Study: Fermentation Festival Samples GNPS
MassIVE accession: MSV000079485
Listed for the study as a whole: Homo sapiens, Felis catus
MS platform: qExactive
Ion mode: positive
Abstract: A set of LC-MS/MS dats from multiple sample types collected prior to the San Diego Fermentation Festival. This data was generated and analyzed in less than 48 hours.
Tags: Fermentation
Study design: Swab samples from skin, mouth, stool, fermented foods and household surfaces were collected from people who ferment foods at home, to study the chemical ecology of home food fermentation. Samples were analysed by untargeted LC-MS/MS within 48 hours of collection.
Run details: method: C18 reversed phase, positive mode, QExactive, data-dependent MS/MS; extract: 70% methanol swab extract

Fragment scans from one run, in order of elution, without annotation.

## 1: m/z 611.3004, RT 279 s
107.086 14
125.096 45
189.112 16
197.078 127
211.094 283
213.112 48
225.110 16
227.128 107
249.110 27
301.096 16
367.209 32
401.216 16
423.196 411
437.214 255
439.229 14
593.339 17
611.296 999

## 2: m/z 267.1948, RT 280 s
105.070 59
107.049 271
107.086 430
109.101 129
111.081 59
119.086 129
121.101 138
123.080 34
123.117 55
125.096 999
133.101 109
135.117 62
137.096 91
141.091 117
147.116 99
151.039 96
151.112 104
153.091 60
161.132 53
165.127 34
175.148 33
203.179 61
211.058 65
221.190 65
231.174 69
249.185 142
267.197 105

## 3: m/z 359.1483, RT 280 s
105.034 641
107.049 33
109.101 34
121.028 810
125.096 36
163.075 807
179.070 999

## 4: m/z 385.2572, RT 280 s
107.086 64
109.101 155
119.086 78
121.101 45
125.096 120
137.096 110
151.111 82
163.111 39
173.117 55
189.112 44
275.200 155
293.210 999
367.248 81

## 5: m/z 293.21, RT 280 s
105.070 157
107.049 178
107.086 228
109.065 62
109.101 176
111.081 62
117.070 79
119.086 157
121.101 162
123.081 150
125.096 125
131.085 107
133.101 198
135.080 88
135.117 115
137.060 218
137.096 167
145.101 141
147.116 152
149.096 339
149.132 58
151.112 999
159.117 172
161.096 122
163.075 98
163.111 237
165.127 97
173.132 70
177.127 224
191.143 72
223.132 161
229.194 97
247.206 126
257.189 106
275.200 428
293.210 765

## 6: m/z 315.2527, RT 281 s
105.070 117
107.086 324
109.101 999
113.096 291
119.086 174
121.101 432
123.117 443
125.096 212
131.086 168
133.101 249
135.117 334
137.096 119
137.132 311
139.112 169
145.101 127
147.117 320
149.060 117
149.096 141
149.132 280
151.112 90
151.148 88
153.127 97
155.106 175
159.116 149
161.132 170
163.111 114
163.148 138
165.127 130
173.117 133
173.132 245
177.127 96
185.117 131
195.137 94
243.210 204
261.221 246
279.231 734

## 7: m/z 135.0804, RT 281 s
105.070 93
107.049 27
107.086 484
109.065 38
115.054 165
117.070 182
135.080 999

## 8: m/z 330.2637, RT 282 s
105.070 276
107.086 504
109.101 999
111.081 206
117.070 130
119.086 349
121.101 522
123.081 133
123.117 269
125.096 387
131.085 163
133.101 497
135.080 106
135.117 467
137.096 208
139.112 632
147.117 360
149.132 501
151.112 225
153.091 128
153.127 124
155.107 417
159.116 244
161.132 306
163.148 96
165.127 167
171.117 102
173.117 461
175.148 122
177.127 175
189.111 117
193.122 205
195.137 263
259.206 174
277.216 769
295.225 178

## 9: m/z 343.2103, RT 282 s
105.034 73
107.049 146
107.086 206
109.101 999
111.081 89
113.096 61
119.086 160
121.101 166
125.096 654
133.101 140
135.080 94
135.117 174
137.059 174
137.096 417
145.101 104
149.060 44
151.111 121
153.091 109
155.106 603
163.076 87
163.112 290
171.102 193
173.095 49
181.122 66
189.112 528
191.106 51
227.127 231
289.216 72
307.225 145

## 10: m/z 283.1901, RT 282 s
105.070 62
107.049 66
107.086 670
109.101 651
111.081 129
113.096 155
117.070 131
121.101 224
123.080 68
123.117 61
125.060 101
125.096 999
127.075 49
127.111 63
133.101 55
135.080 312
135.117 175
137.096 52
139.075 143
141.091 118
145.101 65
149.096 60
149.133 55
151.112 60
153.091 350
155.107 69
159.117 48
163.112 67
167.107 181
171.101 281
189.112 373
219.174 126
237.185 63
247.168 65
265.180 212
274.168 60

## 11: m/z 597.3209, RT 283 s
125.096 36
183.099 73
189.112 39
211.094 155
227.127 119
249.110 36
269.134 33
285.128 20
353.229 31
387.237 36
409.217 420
437.213 183
579.352 13
597.324 999

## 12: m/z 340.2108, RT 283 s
107.086 40
109.101 39
120.995 36
135.080 37
147.044 59
148.047 41
153.091 155
165.090 32
171.101 61
177.055 54
178.058 58
179.070 69
179.106 50
195.101 93
203.106 35
207.101 64
219.137 98
221.117 691
224.078 37
241.158 39
256.104 79
259.169 999
269.152 52
277.179 142
287.164 955
305.174 217
323.184 40

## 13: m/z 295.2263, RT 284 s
105.070 219
107.086 426
109.101 431
111.081 113
113.096 72
119.086 222
121.101 330
123.080 72
123.117 112
125.096 422
131.085 88
133.101 261
135.080 74
135.117 288
137.096 162
139.112 155
145.101 88
147.117 229
149.132 186
151.112 217
159.117 68
161.132 191
163.112 87
163.148 77
165.127 213
171.117 78
175.148 104
179.143 80
185.132 78
189.112 79
231.211 77
241.194 86
249.221 91
259.205 163
277.216 999
295.226 371

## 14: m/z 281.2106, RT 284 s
105.070 62
107.050 46
107.086 153
109.065 43
109.101 200
111.081 44
119.085 118
121.101 106
123.080 44
123.117 43
125.096 94
127.112 90
131.085 57
133.101 99
135.080 68
135.117 78
137.096 249
139.112 44
147.116 137
149.096 97
149.132 41
151.112 619
153.128 39
161.132 70
163.111 55
165.127 128
167.106 43
171.116 53
175.112 47
181.086 68
207.138 66
217.159 63
235.205 51
245.189 68
263.200 999
281.210 913

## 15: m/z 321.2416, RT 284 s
105.070 131
107.086 162
109.065 169
109.101 105
119.086 119
121.101 92
123.081 51
125.096 107
131.085 90
133.101 131
135.080 63
135.117 110
137.132 40
145.101 111
147.116 103
149.132 81
151.112 52
153.128 43
159.117 69
161.132 104
163.148 84
165.127 999
173.132 73
175.148 65
177.127 144
179.143 77
187.148 101
191.143 86
205.158 161
237.148 302
243.210 87
261.221 719
275.236 46
285.220 98
303.231 574
321.242 580

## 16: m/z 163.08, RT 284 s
105.034 999
116.966 149
139.982 667

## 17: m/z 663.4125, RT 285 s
211.063 56
213.080 137
229.074 539
231.090 95
243.090 94
247.085 233
255.089 33
261.101 46
269.106 79
285.100 51
333.173 115
335.217 43
351.183 722
369.194 999
387.205 63

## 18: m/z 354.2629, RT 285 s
100.112 114
103.076 762
107.086 41
109.101 79
119.070 34
119.085 37
121.101 34
125.096 62
137.096 106
151.111 30
154.122 999
163.133 36
167.106 91
172.133 735
173.117 40
196.133 353
203.107 31
249.221 31
259.206 33
277.216 108
294.242 240
308.258 166
336.255 39

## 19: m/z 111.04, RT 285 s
111.044 277
111.081 999
111.092 134
111.108 55

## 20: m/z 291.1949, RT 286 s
105.070 88
107.049 184
107.086 159
109.101 376
119.086 208
121.101 147
123.080 87
125.096 100
127.075 83
131.085 112
133.101 92
135.080 111
135.117 122
137.096 490
145.101 256
147.080 160
147.117 91
149.096 133
151.111 121
161.095 88
161.132 93
163.112 449
165.091 237
171.117 168
173.096 165
175.111 92
179.106 294
179.143 104
189.127 297
191.106 161
193.122 114
207.138 873
245.190 580
255.174 112
273.184 390
291.195 999

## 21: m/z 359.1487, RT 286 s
105.034 630
107.049 32
121.028 841
163.075 859
179.070 999

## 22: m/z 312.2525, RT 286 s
105.033 69
105.070 151
107.086 286
109.065 66
109.101 316
111.081 93
119.086 209
121.101 224
123.081 74
123.117 105
125.096 209
131.086 82
133.101 231
135.117 140
137.096 164
139.112 224
140.143 197
147.116 179
149.096 68
149.132 124
151.112 102
155.106 104
159.116 68
161.132 144
175.111 62
175.148 75
189.112 84
193.122 147
274.216 74
276.203 83
276.233 92
277.216 216
292.227 206
294.213 102
294.243 999
294.278 111

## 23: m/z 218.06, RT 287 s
105.034 999
106.037 32
179.001 128
197.012 455
215.022 159

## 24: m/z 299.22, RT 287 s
105.034 65
105.070 38
107.086 68
109.101 125
111.117 38
119.085 63
121.101 82
123.117 38
125.096 72
131.085 30
133.101 72
135.117 40
137.096 105
147.116 89
149.096 40
151.112 250
155.107 56
161.132 42
163.075 46
165.128 56
207.138 33
235.205 31
245.189 46
263.200 750
281.211 999

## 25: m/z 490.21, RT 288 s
105.034 850
149.060 999
150.063 33
197.012 102
229.075 30
267.054 137
273.078 61
285.064 40
327.053 31
334.095 734
345.064 52
371.080 275
389.090 43
475.106 763
476.108 77

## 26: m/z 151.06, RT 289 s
105.034 696
106.037 568
107.040 999

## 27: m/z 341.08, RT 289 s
105.034 999
107.049 271
145.028 66
148.989 85
149.060 831
177.054 377
210.989 74
218.993 74
235.096 44
237.004 171
263.020 146
281.030 273
282.031 36

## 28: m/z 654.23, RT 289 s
337.104 546
338.107 999
339.110 984
340.112 541

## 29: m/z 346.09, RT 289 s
105.034 999
106.037 36
149.060 570
220.992 115
247.008 257
273.024 152
291.034 168

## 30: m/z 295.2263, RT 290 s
105.070 303
107.086 608
109.065 109
109.101 505
111.081 245
117.070 97
119.086 337
121.101 392
123.080 128
123.117 139
125.096 635
131.085 139
133.101 384
135.081 151
135.117 434
137.096 201
139.112 161
145.101 135
147.117 338
149.132 299
151.112 449
153.127 162
159.116 137
161.132 327
163.112 224
165.127 263
171.117 163
175.148 102
179.143 461
189.112 115
231.210 127
241.194 145
249.220 113
259.205 262
277.216 999
295.225 394

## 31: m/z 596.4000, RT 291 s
105.034 186
127.076 39
139.038 59
142.134 40
147.116 42
149.060 169
155.107 33
165.971 42
183.981 40
200.795 43
211.976 999
229.987 898
252.007 707
282.018 343

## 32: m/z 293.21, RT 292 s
105.070 48
107.086 49
109.101 53
119.086 58
121.101 40
123.080 48
131.085 32
133.101 64
135.117 42
137.096 57
141.091 32
145.101 41
147.117 32
149.096 59
151.112 999
159.117 59
161.096 35
163.111 85
165.127 49
177.127 101
223.133 51
247.205 36
257.189 37
275.200 94
293.210 245

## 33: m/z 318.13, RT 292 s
105.034 218
106.037 206
107.039 58
108.041 31
149.060 669
150.063 999
151.065 700
152.067 459

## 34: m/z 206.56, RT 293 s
105.034 999
106.037 37
179.001 124
197.012 524

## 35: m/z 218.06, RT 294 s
105.034 999
106.037 31
179.001 103
197.012 505
215.022 177

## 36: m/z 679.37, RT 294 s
125.096 33
149.059 83
211.094 51
227.128 37
237.109 31
245.047 43
249.109 56
337.104 999
347.130 38
365.139 103
365.193 197
365.231 41
491.221 40

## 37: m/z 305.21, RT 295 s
117.070 50
137.060 286
145.065 403
162.067 92
177.091 999

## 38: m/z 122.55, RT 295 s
100.025 405
105.034 999
105.045 191
116.966 408

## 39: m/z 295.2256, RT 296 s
105.070 173
107.086 459
109.101 368
111.080 157
119.086 266
121.101 357
123.081 120
123.117 172
125.096 366
133.101 294
135.081 89
135.117 270
137.096 207
139.112 114
141.127 94
145.101 125
147.116 263
149.132 191
151.076 83
151.112 298
159.117 87
161.133 190
163.111 111
165.127 195
171.116 90
173.133 88
175.148 92
179.107 240
179.142 130
189.112 87
193.122 314
241.195 116
249.222 147
259.205 207
277.216 999
295.224 405

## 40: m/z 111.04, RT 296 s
104.386 999
107.275 949
